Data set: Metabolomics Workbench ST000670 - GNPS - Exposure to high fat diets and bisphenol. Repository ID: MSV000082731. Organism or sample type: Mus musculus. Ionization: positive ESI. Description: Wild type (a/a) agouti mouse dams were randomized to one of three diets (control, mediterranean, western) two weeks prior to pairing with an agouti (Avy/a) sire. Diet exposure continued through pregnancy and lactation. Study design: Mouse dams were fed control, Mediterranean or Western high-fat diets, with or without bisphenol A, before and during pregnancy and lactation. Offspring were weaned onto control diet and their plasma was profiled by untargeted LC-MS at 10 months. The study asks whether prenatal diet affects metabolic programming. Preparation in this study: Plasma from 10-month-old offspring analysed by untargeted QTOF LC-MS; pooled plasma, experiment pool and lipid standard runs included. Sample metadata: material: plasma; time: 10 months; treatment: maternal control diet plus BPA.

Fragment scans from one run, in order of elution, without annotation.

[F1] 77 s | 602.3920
        mz    rel_int
=====================
  104.1059          3
  184.0723         24
  483.2429          4
  502.3246          4
  520.3384         62
  526.3286          6
  542.3207          9
  544.3377        100
  578.3920          5
  602.3881          8

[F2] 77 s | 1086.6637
        mz    rel_int
=====================
  184.0722          2
  520.3369         14
  542.3190          4
  543.3229          3
  544.3369         15
  566.3176          3
  567.3209          4
 1061.6426          2
 1063.6676        100
 1086.6545         84

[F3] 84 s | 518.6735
        mz    rel_int
=====================
   86.0973          3
  104.1079          3
  146.9806         33
  184.0720         17
  313.2733         44
  415.2251          3
  459.2468        100
  473.1958         13
  500.3079          3
  516.6721          3

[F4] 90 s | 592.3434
        mz    rel_int
=====================
  119.0852          1
  146.9813          4
  184.0733         10
  387.2881          3
  409.2710          5
  528.3450          4
  533.2626         37
  546.3539         47
  547.2691          2
  592.3365        100

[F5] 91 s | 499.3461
        mz    rel_int
=====================
   86.0976          1
  124.9995          2
  127.0038          1
  184.0728         33
  185.0756         18
  186.0770         22
  187.0801          6
  481.3396          9
  496.3387          2
  499.3466        100

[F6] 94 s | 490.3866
        mz    rel_int
=====================
   81.0719          7
  123.1167          6
  135.1163         10
  181.1218          7
  195.1385          9
  221.1568         16
  233.1870          8
  251.1993        100
  473.3502         14
  490.3858         71

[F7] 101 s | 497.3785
        mz    rel_int
=====================
   86.0975          4
  104.1078         20
  105.1107          6
  124.9996          7
  184.0733        100
  185.0762         33
  314.2768          6
  420.2587          2
  479.3324         49
  495.7542          5

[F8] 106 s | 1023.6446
        mz    rel_int
=====================
  469.2904          2
  496.3382         26
  502.3467          7
  518.3221          2
  522.3569          4
  528.3621          7
  544.3375         13
  635.3838         12
  817.5883          2
  834.6137        100

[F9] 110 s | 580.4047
        mz    rel_int
=====================
  104.1071          2
  184.0726         19
  504.3430          5
  522.3542        100
  554.3566          3
  560.3087          2
  572.3694         31
  580.4078          9

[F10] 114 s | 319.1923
        mz    rel_int
=====================
   56.9717          5
  151.0991          4
  245.1124          4
  256.1259          6
  257.1054          4
  298.1358          4
  298.1805          4
  298.2417          4
  298.2725        100
  319.1946         64

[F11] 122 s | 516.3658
        mz    rel_int
=====================
  124.9991          9
  184.0729        100
  258.1103          2
  327.2894          9
  413.2612          1
  433.2686          2
  457.2881          8
  492.3441         25
  510.3543         67
  516.3600         20

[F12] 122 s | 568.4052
        mz    rel_int
=====================
  104.1071          2
  184.0722         16
  489.2380          4
  492.3445          6
  510.3549        100
  531.2719          3
  531.3868          6
  548.3088         14
  548.3685         26
  568.4051          9

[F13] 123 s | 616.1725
        mz    rel_int
=====================
  416.2558          2
  417.2540          2
  451.2220          3
  492.2763          5
  492.3470          2
  510.3547         12
  548.2981          8
  557.1611         16
  608.3228         57
  616.1748        100

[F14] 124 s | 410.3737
        mz    rel_int
=====================
   59.0623         31
  271.2449          4
  299.2692          6
  317.2864         17
  334.3113          6
  335.2932         87
  337.0057          5
  352.3199        100
  387.2215          4
  410.3703         29

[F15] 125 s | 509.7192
        mz    rel_int
=====================
   86.0965          2
  104.1070         19
  124.9991          7
  184.0725        100
  258.1091          2
  327.2894          6
  484.4105          5
  492.3441         30
  503.2544          2
  503.3333         49

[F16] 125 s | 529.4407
        mz    rel_int
=====================
  184.0727         23
  327.2898          2
  329.2069          2
  330.2080          2
  433.2697          2
  492.3415         16
  503.3301          3
  509.3768         19
  510.3530        100
  529.4402         11

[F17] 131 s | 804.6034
        mz    rel_int
=====================
  133.0859          4
  177.1111          3
  221.1371          1
  547.3325         11
  591.3567         10
  618.3747          2
  743.5493          1
  760.5763         75
  787.5654          1
  804.6028        100

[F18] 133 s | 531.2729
        mz    rel_int
=====================
  119.0858         72
  133.0642         15
  184.0733         70
  263.1279          5
  307.1199          4
  397.1987          6
  411.1816          6
  506.3584          4
  524.3710         42
  531.2750        100

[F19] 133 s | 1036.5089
        mz    rel_int
=====================
  119.0845          3
  177.1116          3
  397.2023          2
  503.3060         23
  531.2744         40
  546.3541          2
  548.2990         18
  553.2568         26
  716.5518        100
 1036.5166         16

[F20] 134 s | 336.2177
        mz    rel_int
=====================
  274.2785          9
  295.1935         14
  313.2047        100
  331.2149         83

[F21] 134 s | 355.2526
        mz    rel_int
=====================
  133.1024          3
  161.1338          4
  245.2244          6
  263.2348         11
  295.1952         12
  313.2051         75
  331.2162        100
  337.2684          7
  345.2299          3
  349.2312          3

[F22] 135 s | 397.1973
        mz    rel_int
=====================
  119.0846         71
  263.2368         51
  313.2063         47
  314.2085         36
  331.2159         74
  337.2745         83
  338.2782         61
  355.2847        100
  356.2849         70
  373.2735         36

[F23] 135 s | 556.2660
        mz    rel_int
=====================
  146.9805          5
  341.3061          3
  342.3075         13
  487.2778          6
  488.2839         32
  522.3516          3
  546.3514          3
  547.2701          5
  547.3558        100
  556.2692         12

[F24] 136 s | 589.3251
        mz    rel_int
=====================
   59.0629         17
  342.3096          1
  488.2777          1
  547.3548          5
  556.2728          2
  569.2291         44
  569.4164          3
  589.3273        100

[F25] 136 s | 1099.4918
        mz    rel_int
=====================
  459.2816         25
  489.3609          4
  546.3558          5
  553.2578         59
  569.2325         55
  589.3259         12
  672.4184          8
  672.5258        100
 1083.5228         11
 1099.5051         14

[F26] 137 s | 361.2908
        mz    rel_int
=====================
   99.0605          2
  151.0962         90
  163.0716          2
  164.0825          4
  287.2519         10
  301.2101         66
  333.2982         59
  350.1865          2
  350.3256         28
  361.2913        100

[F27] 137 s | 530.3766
        mz    rel_int
=====================
  274.2751          5
  301.2126          6
  333.2998          4
  341.3068         17
  347.3118          5
  361.2939          9
  383.1973         65
  383.3289         19
  471.3030         26
  530.3754        100

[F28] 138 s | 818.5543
        mz    rel_int
=====================
  506.2884          4
  546.3492          4
  562.3085          4
  616.1840          6
  617.1631          5
  617.1823         10
  628.4967         35
  677.4794         56
  721.5040         60
  818.5573        100

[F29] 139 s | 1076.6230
        mz    rel_int
=====================
  477.2342          7
  487.2793          8
  546.3514         69
  616.1782          5
  617.1751          7
  628.4990         13
  677.4766         29
  721.5084         33
  818.5562        100
 1076.6262         18

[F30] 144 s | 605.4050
        mz    rel_int
=====================
  133.0856          1
  177.1128          2
  239.1460          1
  283.1768          2
  327.2007         23
  523.4191          4
  538.7158          1
  540.4471         57
  603.4545          1
  605.4019        100
